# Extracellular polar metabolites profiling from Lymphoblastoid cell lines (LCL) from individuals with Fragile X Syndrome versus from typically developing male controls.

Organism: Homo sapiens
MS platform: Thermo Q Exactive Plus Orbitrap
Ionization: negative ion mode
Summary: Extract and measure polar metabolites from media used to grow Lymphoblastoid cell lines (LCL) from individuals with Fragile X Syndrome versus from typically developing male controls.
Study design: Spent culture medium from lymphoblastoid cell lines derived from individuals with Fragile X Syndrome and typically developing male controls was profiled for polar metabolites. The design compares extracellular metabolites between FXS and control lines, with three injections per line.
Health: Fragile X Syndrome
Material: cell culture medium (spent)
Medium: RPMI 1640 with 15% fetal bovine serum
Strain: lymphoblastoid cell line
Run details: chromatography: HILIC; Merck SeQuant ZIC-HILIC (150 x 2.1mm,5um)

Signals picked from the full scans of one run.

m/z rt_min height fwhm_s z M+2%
141.091 2.44 8.1e4 16 - -
231.006 2.44 4.9e4 19 - -
176.065 2.44 4.8e4 6 - -
283.192 2.45 6.0e4 7 - -
178.086 2.47 3.1e5 7 - -
174.055 2.47 2.8e5 7 - -
157.086 2.47 1.4e5 22 - -
279.081 2.47 1.3e5 4 - -
194.044 2.47 1.2e5 6 - -
239.997 2.47 1.2e5 9 - -
154.086 2.47 1.2e5 20 - -
273.171 2.47 1.1e5 5 - -
350.118 2.47 1.6e5 5 1 -
236.038 2.47 1.5e5 5 - -
548.148 2.47 1.4e5 5 1 -
407.130 2.47 1.1e5 5 2 -
408.123 2.47 9.9e4 5 - -
263.576 2.47 9.4e4 6 - -
240.584 2.47 8.5e4 4 - -
462.286 2.47 8.1e4 6 - -
257.176 2.47 7.5e4 6 - -
273.125 2.47 6.9e4 6 - -
313.119 2.47 6.0e4 9 1 -
364.134 2.47 5.8e4 4 - -
255.631 2.47 5.0e4 4 2 -
482.176 2.47 4.9e4 4 - -
397.449 2.47 4.6e4 6 - -
464.302 2.49 4.4e5 4 1 -
203.557 2.49 4.1e5 6 - -
149.060 2.49 2.7e5 6 - -
255.114 2.49 2.0e5 6 - -
469.144 2.49 2.0e5 4 1 -
860.265 2.49 1.7e5 6 - -
187.098 2.49 9.0e4 57 - -
350.151 2.49 6.1e4 7 - -
203.083 2.49 5.4e4 6 - -
175.097 2.49 5.3e4 7 - -
405.159 2.49 5.1e4 4 - -
390.113 2.49 5.1e4 4 - -
255.160 2.49 5.0e4 6 - -
429.125 2.49 4.9e4 6 - -
589.162 2.49 4.7e4 4 - -
232.625 2.49 4.6e4 4 - -
509.146 2.49 1.0e5 7 2 -
467.655 2.49 4.7e4 6 - -
203.001 2.51 2.7e5 9 - -
136.998 2.51 1.4e5 26 - -
160.070 2.51 9.4e4 44 - -
158.054 2.51 9.2e4 26 - -
357.062 2.51 9.0e4 9 - -
190.061 2.51 8.4e4 55 - -
189.089 2.51 8.3e4 12 - -
134.912 2.51 7.1e4 16 - -
275.104 2.51 6.9e4 6 - -
118.926 2.51 6.1e4 10 - -
228.126 2.51 6.0e4 6 - -
128.071 2.51 5.8e4 6 - -
102.055 2.51 5.6e4 22 - -
153.066 2.51 5.4e4 14 - -
513.155 2.52 5.5e4 9 1 -
298.941 2.54 1.1e5 6 - -
108.933 2.54 5.7e4 7 - -
92.994 2.54 5.2e4 6 - -
240.871 2.54 5.1e4 14 - -
196.010 2.56 3.1e5 12 - -
162.959 2.56 1.3e5 39 - -
212.005 2.56 8.7e4 10 - -
257.969 2.56 6.4e4 6 - -
124.059 2.56 5.2e4 7 - -
238.870 2.56 4.9e4 13 - -
96.968 2.56 4.6e4 13 - -
291.992 2.59 9.2e4 35 1 -
135.044 2.59 7.8e4 17 - -
228.931 2.59 7.8e4 36 - -
178.073 2.59 6.3e4 12 - -
155.045 2.59 6.0e4 19 - -
168.040 2.59 5.9e4 10 - -
215.057 2.59 5.5e4 9 - -
180.041 2.59 5.1e4 9 - -
106.036 2.61 9.7e4 30 - -
423.124 2.61 7.2e4 22 - -
181.051 2.61 7.0e4 29 - -
92.928 2.61 5.5e4 17 - -
201.041 2.61 5.4e4 28 - -
194.056 2.61 4.8e4 7 - -
141.020 2.61 4.6e4 6 - -
134.006 2.63 4.2e5 19 - -
138.019 2.63 7.8e4 38 - -
136.891 2.63 6.1e4 19 - -
259.095 2.63 6.0e4 4 - -
219.175 2.63 5.0e4 10 - -
280.095 2.63 5.0e4 10 - -
256.095 2.63 4.8e4 7 - -
117.020 2.68 2.6e5 19 - -
116.034 2.68 8.8e4 123 - -
187.081 2.68 8.6e4 23 - -
122.024 2.68 7.8e4 39 - -
277.044 2.68 7.8e4 31 1 -
176.071 2.68 7.7e4 57 - -
146.024 2.68 5.7e4 13 - -
